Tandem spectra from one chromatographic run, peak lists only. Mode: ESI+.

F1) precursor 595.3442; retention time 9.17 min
       m/z      I (%)
=====================
   104.104          3
   133.090          3
   143.033          3
   173.087          3
   187.109          5
   193.007          3
   279.047          3
   361.121          3
   362.127          4
   381.153          3
   389.120          6
   391.217          3
   463.199          4
   465.203          3
   481.203          6
   483.232          4
   491.257          3
   491.324          3
   493.280          8
   520.255          3
   537.266         35
   538.271          7
   539.272          5
   540.278         10
   592.367          3
   593.329        100
   593.455          3
   595.341         90

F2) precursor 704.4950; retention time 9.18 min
       m/z      I (%)
=====================
   166.124         11
   175.130         13
   184.071          8
   233.175          8
   273.178          6
   277.206          7
   337.099         12
   365.134         27
   368.284          7
   369.081          8
   391.076          7
   425.138         13
   426.140          5
   522.454          9
   524.426         12
   540.460         48
   541.468         31
   542.442        100
   543.448         39
   555.283          7
   577.276          8
   611.340          9
   622.424          7
   687.464          7
   701.487          7
   702.410          6
   702.448          6
   702.517         10

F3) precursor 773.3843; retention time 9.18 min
       m/z      I (%)
=====================
   139.066          7
   161.124          6
   175.072          6
   189.163          9
   195.141          6
   195.181          6
   201.110          7
   201.181          6
   277.248          6
   292.237          8
   315.092         11
   323.179          6
   331.206          9
   337.099         10
   377.229          6
   431.107         15
   442.289          6
   462.379          6
   487.171          9
   527.234         13
   583.449          6
   717.313          7
   737.503          7
   754.541          6
   770.503          8
   770.542          6
   771.510          7
   773.386        100

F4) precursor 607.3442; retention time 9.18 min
       m/z      I (%)
=====================
   111.111          5
   125.053          8
   151.105          9
   164.080          7
   171.027          5
   208.047          6
   225.023          5
   225.156          5
   227.074          5
   255.158          5
   267.084          5
   277.210         10
   281.111          8
   289.053          5
   344.779          5
   345.100          5
   365.134         15
   405.211          5
   477.201          7
   479.207          6
   497.207          6
   549.267          6
   551.286         26
   552.291          9
   553.269          8
   605.323         34
   605.394          5
   607.341        100

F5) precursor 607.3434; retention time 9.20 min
       m/z      I (%)
=====================
    95.082          5
   151.107         10
   206.997          5
   209.089          5
   219.211          6
   223.087          7
   235.128          5
   235.239          5
   243.009          7
   253.063          5
   262.257          5
   267.158          7
   351.181          7
   354.169          5
   377.194          5
   461.301          5
   475.198          6
   477.208          5
   486.320          5
   533.279          9
   549.270          8
   550.262          7
   551.287         20
   552.294          6
   605.284          8
   605.334         25
   605.394          6
   607.342        100

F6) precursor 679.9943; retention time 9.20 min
       m/z      I (%)
=====================
    87.040         18
   117.093          6
   157.095          5
   157.117          9
   175.126          6
   184.070          9
   217.179          5
   221.139          6
   230.147          6
   233.187          5
   258.159          6
   261.165          7
   309.279         11
   319.206          9
   337.103         63
   338.102          8
   365.133        100
   366.134         29
   377.242          8
   378.769          6
   457.271          5
   487.283          5
   509.404          8
   531.332          8
   615.427          8
   677.382         10
   677.446          7
   678.457          7

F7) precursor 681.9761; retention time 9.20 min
       m/z      I (%)
=====================
    87.038          7
   175.132          8
   200.117         12
   203.126         10
   215.014          6
   215.157         11
   233.026          9
   233.173         15
   234.030          5
   261.166         11
   269.230          5
   271.083         11
   289.087         10
   292.216          5
   309.275         15
   337.105         42
   338.115         10
   345.153          8
   365.134         78
   366.132         50
   367.262          6
   395.262          5
   401.218          8
   417.246          6
   631.493          6
   679.399        100
   679.507          7
   680.404         60

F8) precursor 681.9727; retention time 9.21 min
       m/z      I (%)
=====================
    99.078          3
   117.085          4
   159.134          4
   175.128          6
   203.129          5
   233.018          3
   234.179          4
   261.171          3
   271.081         12
   303.114          3
   320.218          3
   325.213          3
   327.143          6
   337.102         17
   338.104          5
   339.112          4
   365.132         55
   366.142         17
   371.219          4
   401.214          4
   417.249          3
   447.288          4
   647.459          3
   666.641          3
   679.401        100
   680.003          3
   680.331          4
   680.402         48

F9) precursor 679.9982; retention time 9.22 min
       m/z      I (%)
=====================
    87.042          6
   117.088          6
   137.130          5
   174.147          5
   200.118          9
   203.129         14
   233.171         14
   233.225          5
   253.148          6
   261.168          6
   261.222          5
   287.686          5
   337.103         56
   338.107          9
   339.101          5
   365.134        100
   366.136         39
   391.211          6
   401.219          7
   417.248          7
   509.415          5
   511.285          5
   563.378          5
   610.337          6
   668.927          5
   677.388         18
   677.442         11
   677.484          5

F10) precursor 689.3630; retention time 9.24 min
       m/z      I (%)
=====================
   105.028          5
   167.101          5
   184.073         13
   185.077          6
   197.008         21
   202.174          5
   215.014         11
   235.029          6
   245.139          6
   263.161          7
   271.018          6
   321.123          6
   325.051          5
   335.108          5
   337.103          8
   347.189          5
   367.175          6
   409.136          6
   424.196         11
   479.266         50
   480.264         14
   497.266         33
   498.274         16
   633.310          7
   685.465          5
   686.370          5
   687.442         31
   689.364        100

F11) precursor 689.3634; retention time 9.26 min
       m/z      I (%)
=====================
   101.055          9
   184.071         28
   197.004          9
   203.139          7
   207.036          8
   207.130          7
   215.015         18
   233.090          6
   233.170          7
   293.054          7
   309.109          9
   349.333          8
   359.218          6
   395.209         14
   408.767          6
   423.199         20
   424.189          6
   425.201          8
   433.216          9
   479.256         45
   480.264         20
   497.274         28
   498.271         18
   559.228          7
   633.307         17
   634.295         11
   687.502         24
   689.363        100

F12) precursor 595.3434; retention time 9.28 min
       m/z      I (%)
=====================
    95.041          2
   113.099          2
   123.035          2
   141.112          2
   149.057          2
   153.118          1
   184.028          1
   205.132          2
   218.120          2
   240.025          1
   257.023          3
   258.031          3
   259.045          2
   260.031          1
   309.275         13
   310.281          4
   338.099          2
   409.135          2
   465.210          7
   483.214          5
   493.271          1
   494.275          1
   539.276         12
   540.287          2
   592.421          1
   593.422          2
   593.819          2
   595.344        100

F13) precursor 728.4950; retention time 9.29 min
       m/z      I (%)
=====================
   115.069         26
   127.141         26
   157.098         23
   157.115         60
   175.097         26
   215.152         42
   231.150         36
   234.167         23
   243.154         30
   265.161         25
   275.141         23
   293.211         28
   331.211         22
   371.228         23
   427.267         23
   447.295         33
   457.271         26
   471.259         22
   505.362         29
   539.389         25
   621.405         27
   671.318         23
   724.410         31
   725.400         30
   725.499         62
   726.500         37
   726.582         29
   728.500        100

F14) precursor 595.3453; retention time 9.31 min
       m/z      I (%)
=====================
    83.079          5
    95.080          4
   108.086          3
   151.105          4
   179.103          4
   181.120          5
   188.110          6
   199.129          7
   211.023          3
   213.183          4
   233.078          4
   258.030          6
   283.164          4
   295.176          3
   309.276         21
   310.302          3
   317.244          4
   484.229          6
   521.279          5
   532.325          4
   539.277         13
   540.280          7
   547.402          5
   592.425          5
   593.349          4
   593.469          4
   593.514          4
   595.344        100

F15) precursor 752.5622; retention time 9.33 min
       m/z      I (%)
=====================
   101.091         12
   117.087         48
   157.120         20
   175.129         73
   186.120         13
   204.147         13
   215.141         10
   233.171        100
   251.182         18
   291.210         45
   292.218         16
   299.728         11
   349.256         15
   367.265         25
   371.248         13
   389.250         31
   407.301         27
   408.306         15
   440.325         10
   447.289         14
   505.344         29
   558.421         14
   561.368         11
   563.372         12
   585.419         14
   680.449         11
   737.513         10
   749.539         12

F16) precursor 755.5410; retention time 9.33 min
       m/z      I (%)
=====================
    99.076         16
   101.092         15
   117.085         90
   157.103         19
   157.120         40
   175.129        100
   186.118         57
   215.139         43
   233.170         66
   251.183         14
   260.234         16
   273.186         22
   291.212         50
   349.259         23
   389.250         18
   407.292         20
   447.295         28
   465.346         20
   505.331         26
   545.356         14
   560.493         35
   563.374         23
   621.416         22
   622.417         14
   679.460         28
   722.554         38
   753.470         30
   753.549         42

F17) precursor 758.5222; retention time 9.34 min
       m/z      I (%)
=====================
   157.100         33
   175.130         67
   186.121         34
   197.114         16
   215.140         36
   233.173         45
   260.233         25
   261.233         27
   291.210         28
   365.141         16
   389.253         24
   445.217         15
   447.289         44
   505.324         20
   542.496         33
   543.507         15
   560.502        100
   561.502         36
   564.377         18
   578.525         18
   621.422         16
   722.554         87
   723.564         32
   755.546         34
   756.449         20
   756.509         21
   756.569         27
   758.516         52

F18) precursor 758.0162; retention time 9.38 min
       m/z      I (%)
=====================
   117.086         14
   157.119         15
   175.130         27
   176.132         10
   186.120         14
   215.142          9
   233.171         12
   244.163          9
   273.185          8
   291.213         14
   302.204          8
   331.216          8
   389.251         11
   390.260          6
   447.292         18
   448.296          8
   505.328         14
   560.505          8
   563.372         22
   564.374          6
   619.397          7
   621.415         11
   679.449         10
   680.463          8
   722.564          8
   737.503         12
   755.549         16
   758.014        100

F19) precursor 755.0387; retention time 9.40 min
       m/z      I (%)
=====================
   115.070         26
   117.088         63
   157.118         43
   175.130        100
   186.120         53
   215.142         30
   233.172         77
   244.162         15
   291.212         33
   302.207         22
   309.224         13
   313.194         12
   331.219         11
   349.254         27
   367.268         13
   389.250         27
   425.310         14
   447.292         40
   483.357         11
   503.315         12
   505.332         30
   563.376         28
   621.412         19
   622.423         17
   679.454         15
   737.507         15
   753.055         14
   755.044         16

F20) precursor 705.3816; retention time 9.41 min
       m/z      I (%)
=====================
   157.117          6
   175.132          5
   181.121          5
   184.066         11
   211.029          6
   231.227          6
   278.247          6
   291.206          6
   293.215          8
   335.052          6
   351.068          6
   352.077         10
   361.159         14
   365.136         27
   425.139          6
   476.235         11
   497.325          5
   540.464          6
   605.409          8
   649.315          9
   701.490          6
   702.363         22
   702.463         18
   702.558          9
   702.951         13
   703.503         31
   703.569          6
   705.385        100

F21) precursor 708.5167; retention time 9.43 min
       m/z      I (%)
=====================
    99.073          7
   117.089          8
   175.134          7
   177.107          5
   233.177          9
   255.157          6
   261.169         11
   280.282          5
   292.233          5
   299.255          5
   315.294          7
   337.116          9
   342.216          6
   365.135         23
   366.139          7
   433.255          5
   459.434          6
   505.332          6
   507.368          5
   526.446          5
   533.323          7
   704.525          6
   705.382        100
   705.471         10
   706.385         42
   706.452          8
   706.480         10
   706.558          5

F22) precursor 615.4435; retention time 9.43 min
       m/z      I (%)
=====================
   109.094          3
   127.034          3
   135.112          3
   142.931          3
   149.056          3
   149.088          4
   165.081          3
   175.145          4
   185.129          3
   194.997          3
   205.041          4
   211.065          5
   232.905          4
   259.128          3
   261.185          4
   293.214          4
   301.212          3
   307.261          5
   311.288          4
   315.291          3
   319.186          3
   377.271          3
   425.341          8
   477.354          3
   608.906          3
   613.337          3
   613.444         10
   615.447        100

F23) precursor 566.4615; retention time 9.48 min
       m/z      I (%)
=====================
   109.097          7
   143.127          6
   165.092          6
   177.111          5
   197.083          9
   217.100          5
   223.225          6
   224.011          5
   231.089          7
   233.073          9
   240.215          8
   245.072          6
   279.115          6
   309.168          6
   310.328          5
   311.290        100
   311.339          5
   312.293         18
   397.281          5
   397.391          5
   451.235          6
   452.236          5
   505.378          5
   527.346          5
   548.524          6
   563.354         11
   563.437          5
   564.366          8

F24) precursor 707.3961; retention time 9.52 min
       m/z      I (%)
=====================
   149.059          2
   178.018          1
   179.100          1
   183.103          2
   224.029          1
   277.133          2
   287.028          2
   294.996          3
   296.014          3
   297.009          1
   313.016          1
   314.028          2
   315.023          2
   361.165          1
   365.133          5
   389.098          2
   505.274          2
   521.203          3
   577.261          5
   594.243          1
   595.269          5
   651.338         11
   652.325          3
   652.365          2
   705.370          3
   705.447          2
   705.521          2
   707.398        100

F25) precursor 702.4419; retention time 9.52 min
       m/z      I (%)
=====================
   113.059          3
   184.069          3
   221.011          3
   223.020         17
   249.002         23
   250.012          3
   267.012          9
   276.995         10
   294.952          3
   295.006        100
   296.011         14
   312.977          5
   313.016         87
   313.078          4
   314.021          6
   315.023          4
   323.079          4
   329.005          3
   351.071          9
   353.125          3
   369.077         18
   370.081          7
   401.234          3
   425.138         10
   435.206          3
   481.213          5
   651.337          4
   699.393          3

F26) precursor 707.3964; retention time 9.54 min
       m/z      I (%)
=====================
   113.051          2
   189.111          2
   199.135          2
   249.002          2
   266.154          2
   269.253          2
   278.009          2
   296.011          3
   314.021          2
   315.026          2
   333.042          3
   365.134          6
   366.139          2
   389.108          2
   417.168          2
   441.351          2
   501.235          2
   505.278          2
   528.471          2
   539.288          2
   577.263          7
   578.260          4
   633.319          2
   651.332         14
   652.335          2
   653.331          2
   705.383          6
   707.395        100

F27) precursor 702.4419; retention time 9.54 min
       m/z      I (%)
=====================
   133.097          5
   201.164          5
   223.019         20
   234.985          6
   239.157          4
   249.002         21
   251.014         10
   267.013          6
   277.001          5
   283.005          6
   295.005        100
   296.010         12
   305.054          5
   311.004          4
   313.017         80
   314.015          5
   315.016          4
   333.030          5
   351.071          6
   369.076         33
   370.087          5
   379.134          5
   425.141         12
   509.264          4
   539.261          4
   555.277          4
   575.291          6
   702.446         12

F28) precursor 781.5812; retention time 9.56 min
       m/z      I (%)
=====================
   115.069         15
   117.087         64
   157.119         54
   175.131         72
   176.134         17
   184.072         14
   186.120         15
   204.150         20
   215.140         12
   233.171        100
   291.213         33
   302.704         14
   331.212         12
   349.256         16
   350.258         14
   367.269         24
   389.249         19
   407.298         22
   408.302         19
   447.294         21
   465.345         20
   505.331         16
   563.372         17
   679.460         18
   737.506         12
   778.411         16
   778.552         13
   779.457         47

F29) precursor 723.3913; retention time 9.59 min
       m/z      I (%)
=====================
   117.082          7
   157.119          4
   233.174          6
   236.994          4
   283.264          4
   285.268          3
   305.043          4
   333.034         32
   334.037          6
   335.035          3
   337.103          3
   351.039          3
   389.099         10
   390.104          5
   445.157          5
   501.213         10
   519.226          8
   575.299          4
   593.253          5
   611.261          5
   615.297          3
   632.379          3
   667.330         27
   671.349          9
   720.466          3
   721.409          6
   721.485          5
   723.391        100

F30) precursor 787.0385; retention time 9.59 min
       m/z      I (%)
=====================
   115.072         10
   117.087         17
   157.117         12
   175.129         16
   186.124          8
   215.139         10
   233.173         22
   234.174          9
   244.160         12
   273.184          9
   291.212          7
   302.207         16
   389.251         20
   429.273          7
   445.229          7
   447.295         26
   505.335         21
   506.338          9
   563.367         10
   564.378          6
   621.418         11
   679.459         11
   680.458          6
   737.501          9
   784.054         10
   784.564         25
   785.066         11
   787.040        100

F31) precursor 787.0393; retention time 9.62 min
       m/z      I (%)
=====================
   115.072          6
   117.087         14
   159.136          9
   175.130         30
   186.122         11
   215.143         19
   233.172         15
   273.188          8
   291.218          8
   302.209          8
   302.709          6
   331.226         15
   389.253         17
   390.254          8
   447.295         16
   448.294          8
   505.334         14
   545.361          6
   563.376         14
   621.417          7
   679.457         14
   680.461          9
   737.503          9
   738.500          7
   784.056         15
   784.566         30
   785.052         12
   787.043        100

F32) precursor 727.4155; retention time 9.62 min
       m/z      I (%)
=====================
   107.063          5
   136.080          6
   161.130          6
   177.164          6
   225.180          7
   234.170          6
   235.171          8
   267.010          6
   273.153          6
   295.008          7
   308.188          7
   313.018          8
   345.752          7
   387.251          6
   615.296          7
   656.457          7
   668.329          7
   669.328          6
   671.346         22
   692.351          6
   708.661          6
   723.382         10
   724.396         15
   724.483         10
   725.404         24
   725.510          7
   725.837         14
   727.411        100

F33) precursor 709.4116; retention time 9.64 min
       m/z      I (%)
=====================
   297.023          1
   315.030          1
   317.042          1
   365.133          4
   366.142          1
   521.199          2
   577.263          2
   579.279          2
   595.282          1
   633.316          1
   651.337          3
   652.336          2
   653.349          6
   654.354          3
   707.397         43
   707.474          1
   707.543          1
   709.413        100

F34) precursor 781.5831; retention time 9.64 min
       m/z      I (%)
=====================
   115.070         36
   117.087         67
   157.119         47
   159.135         14
   175.130         85
   186.121         32
   204.152         20
   215.147         27
   233.173        100
   244.163         20
   251.185         16
   262.193         19
   273.185         33
   291.214         48
   302.205         23
   309.223         15
   331.220         14
   349.253         26
   389.258         15
   407.298         28
   425.310         15
   447.291         40
   505.333         35
   621.419         32
   679.462         23
   737.508         21
   779.452         22
   781.585         29

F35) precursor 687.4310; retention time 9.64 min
       m/z      I (%)
=====================
   179.030          5
   207.018          4
   211.020          4
   221.012          7
   225.037         18
   227.124          3
   229.033          7
   249.008          5
   251.015          6
   255.015          6
   267.011          7
   269.025          7
   279.011          4
   283.005         11
   294.999          7
   297.022        100
   298.022         20
   299.033          6
   313.018          5
   315.032         63
   316.043          6
   317.044          4
   333.037          5
   371.096          7
   373.100          4
   427.159          7
   685.515          4
   685.553          4

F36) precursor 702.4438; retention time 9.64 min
       m/z      I (%)
=====================
   179.034          4
   223.021          9
   225.037         14
   239.019          3
   248.999         14
   251.015         10
   267.010         13
   269.026          8
   276.999          5
   279.013          5
   295.007         27
   296.009          5
   297.022        100
   298.026         13
   313.016         23
   314.024          4
   315.033         92
   316.036          7
   323.072         13
   333.038          4
   369.081          6
   371.097         23
   372.101          4
   379.132          4
   425.144          4
   427.157         14
   483.213          3
   509.271          4

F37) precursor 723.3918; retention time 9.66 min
       m/z      I (%)
=====================
   175.129          3
   211.056          1
   233.170          1
   238.002          1
   283.260          2
   333.033          3
   350.222          2
   389.100          2
   409.261          2
   423.196          1
   424.198          2
   425.204          1
   438.281          1
   445.154          1
   447.298          1
   505.332          1
   555.200          1
   593.253          1
   601.426          1
   611.266          2
   621.434          1
   667.329         13
   668.334          6
   669.326          2
   679.456          1
   721.417          3
   721.504          1
   723.391        100

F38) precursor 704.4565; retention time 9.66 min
       m/z      I (%)
=====================
   207.025          3
   223.018          9
   225.037         15
   248.999         10
   251.017          9
   267.009          9
   295.006         18
   296.013          3
   297.021        100
   298.023          9
   313.017         17
   315.032         96
   316.036         14
   323.075          4
   333.040          7
   353.083          5
   365.141          3
   369.077          5
   371.097         21
   372.098          8
   379.137          3
   425.148          4
   427.159         14
   428.159          3
   453.207          3
   483.224          3
   577.264          3
   651.335         13

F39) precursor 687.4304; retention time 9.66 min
       m/z      I (%)
=====================
   129.051          5
   157.117          5
   179.030         12
   184.071          9
   207.026          8
   223.009          9
   225.034         15
   226.037          6
   248.998         11
   251.017         14
   269.024         14
   279.011          5
   295.011         14
   297.022        100
   298.029         11
   301.010         11
   309.114          4
   313.018         12
   314.018          5
   315.032         82
   317.029          5
   323.074          7
   369.224          8
   371.092         10
   414.159          5
   427.165          5
   557.283          5
   685.501          9

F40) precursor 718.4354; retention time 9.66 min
       m/z      I (%)
=====================
    99.073          6
   237.004         24
   239.017          7
   239.090         26
   263.020          6
   267.083         19
   283.007          7
   293.062         15
   295.149         17
   311.003         19
   311.073         23
   312.072         11
   323.147         38
   324.149         19
   327.035          7
   329.010          6
   333.029          7
   349.125         10
   367.067          7
   367.137         36
   368.073          7
   397.222         25
   423.199        100
   424.202         22
   441.218          6
   497.270         24
   498.270          6
   525.280         11

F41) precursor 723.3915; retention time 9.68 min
       m/z      I (%)
=====================
   117.085          1
   175.127          2
   273.196          1
   283.257          1
   297.149          1
   312.071          2
   333.033          5
   337.101          2
   367.131          1
   390.110          1
   413.273          1
   423.197          1
   447.289          1
   501.224          1
   505.343          1
   521.281          2
   593.254          2
   599.428          2
   611.264          5
   621.329          3
   622.408          2
   665.366          1
   667.331         23
   668.324          6
   721.410          7
   721.492          2
   721.545          2
   723.390        100

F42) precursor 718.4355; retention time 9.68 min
       m/z      I (%)
=====================
   117.088          8
   237.002         22
   239.088         21
   246.981         10
   264.999         22
   267.084         14
   282.997          9
   283.256          8
   293.063         20
   295.152         31
   311.004         15
   311.074         27
   323.145         33
   324.148         12
   329.009          9
   337.091         18
   339.065         10
   339.139          8
   350.131         10
   367.064         11
   367.133         26
   397.222         26
   423.200        100
   424.201         30
   441.149          9
   497.199          8
   497.271         20
   498.274         11

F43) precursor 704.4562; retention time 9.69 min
       m/z      I (%)
=====================
   185.116          6
   221.004          7
   223.024         11
   225.033          6
   248.998         16
   251.013         15
   267.012          7
   269.026          6
   295.004         28
   297.022        100
   298.022         11
   313.018         19
   314.015          7
   315.032         87
   316.033         16
   323.078         10
   333.041         11
   337.104         14
   351.076          6
   365.132         13
   369.082          6
   371.096         30
   393.294          6
   425.142          6
   427.157         12
   428.159          6
   651.328          9
   702.447          7

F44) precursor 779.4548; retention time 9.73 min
       m/z      I (%)
=====================
    99.077          8
   115.071         43
   117.087         16
   137.098         11
   157.115         15
   175.129         34
   186.122         10
   215.173         13
   231.159         13
   233.172         33
   234.174          9
   263.194         10
   273.199         11
   279.120          8
   291.215         18
   351.073          9
   365.130         12
   407.294          9
   425.313         11
   440.314         10
   447.292          8
   505.342         19
   563.379         22
   621.413         11
   674.531         10
   777.436         13
   777.570         15
   779.452        100

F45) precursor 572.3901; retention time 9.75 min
       m/z      I (%)
=====================
   105.068          4
   157.097          5
   174.124          5
   175.132          5
   202.118         14
   220.125         11
   248.123         24
   266.137         35
   269.191          5
   288.120          8
   291.152          4
   317.168          6
   319.184          5
   337.095          5
   365.132          4
   374.341          4
   397.291          4
   400.237          5
   401.255          6
   403.404          6
   460.264         18
   461.364          5
   512.377         13
   514.378          8
   569.418          9
   570.374          7
   570.462          4
   572.390        100

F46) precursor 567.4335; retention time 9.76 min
       m/z      I (%)
=====================
   112.085         10
   119.044          9
   124.114         21
   137.091          8
   147.109          8
   148.113          7
   157.104         11
   161.099          9
   165.128         11
   174.125         12
   175.102         18
   202.119         65
   203.122         13
   217.101          8
   217.161          8
   220.130         21
   230.115         19
   248.125        100
   248.236          8
   249.129         30
   249.182          9
   266.136         91
   267.134          8
   279.021         10
   303.211          8
   336.226         11
   379.259          8
   398.294          9

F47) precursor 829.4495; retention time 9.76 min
       m/z      I (%)
=====================
    95.079          7
   175.132          7
   180.991          7
   195.026          6
   227.232          6
   267.147          7
   309.279         30
   310.283          9
   329.169          7
   348.232          8
   359.044          6
   365.138         12
   399.224          7
   407.206         17
   485.335          7
   488.372          7
   489.332          8
   507.400          7
   515.367          6
   519.312          6
   597.262          7
   599.435          7
   728.466          7
   755.353         11
   773.379          7
   784.203          8
   827.606         13
   829.449        100

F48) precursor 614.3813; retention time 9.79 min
       m/z      I (%)
=====================
    97.097          9
   138.051         34
   144.059         10
   168.061         27
   180.181          9
   185.155          9
   186.069         10
   189.111         10
   204.084         31
   219.141          9
   241.064         10
   260.027          9
   263.226          8
   264.266        100
   265.268         20
   277.215          9
   279.225         16
   282.269         10
   295.225         13
   311.288         13
   366.137         12
   395.368          9
   406.367         15
   424.361         10
   505.511          9
   520.503         16
   611.452         12
   612.455         14

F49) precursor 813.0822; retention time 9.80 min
       m/z      I (%)
=====================
    99.075         24
   115.071         37
   117.087         93
   157.120         57
   159.133         41
   175.129        100
   176.132         27
   186.122         50
   195.143         33
   215.144         54
   233.171         94
   234.174         27
   244.164         53
   273.182         31
   291.217         96
   299.730         25
   389.252         44
   447.296         40
   500.381         27
   523.375         25
   563.371         42
   621.425         31
   679.464         33
   810.620         37
   810.701         29
   811.108         31
   811.562         36
   813.085         62

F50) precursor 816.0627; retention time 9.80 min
       m/z      I (%)
=====================
    99.074         13
   101.089          8
   108.091          7
   117.088         36
   157.118          9
   159.133         12
   175.130         25
   186.122         26
   215.143         17
   233.175         13
   244.161          7
   273.187         11
   291.212         14
   313.196          9
   331.203          9
   389.248         16
   447.293         23
   505.335         17
   563.384         20
   621.429         20
   679.456         11
   737.490          8
   795.541          9
   813.081         10
   813.589         42
   813.638         24
   814.077         23
   816.066        100

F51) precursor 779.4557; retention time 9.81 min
       m/z      I (%)
=====================
    99.081         12
   117.087         33
   142.078          7
   159.137         11
   175.130         32
   177.112         11
   198.109          7
   215.122          9
   233.170         20
   305.251          7
   316.237          9
   349.054          8
   349.261         11
   365.141          8
   367.269          9
   387.230          9
   447.295          7
   465.371          7
   537.373          7
   554.403          8
   563.397         10
   621.430          7
   677.407          7
   705.363          9
   737.499         12
   777.431         11
   777.546          7
   779.456        100

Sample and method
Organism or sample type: Homo sapiens
Instrument: maXis
Study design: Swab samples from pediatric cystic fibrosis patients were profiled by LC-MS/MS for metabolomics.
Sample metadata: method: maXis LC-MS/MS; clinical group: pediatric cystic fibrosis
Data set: Pediatric CF samples
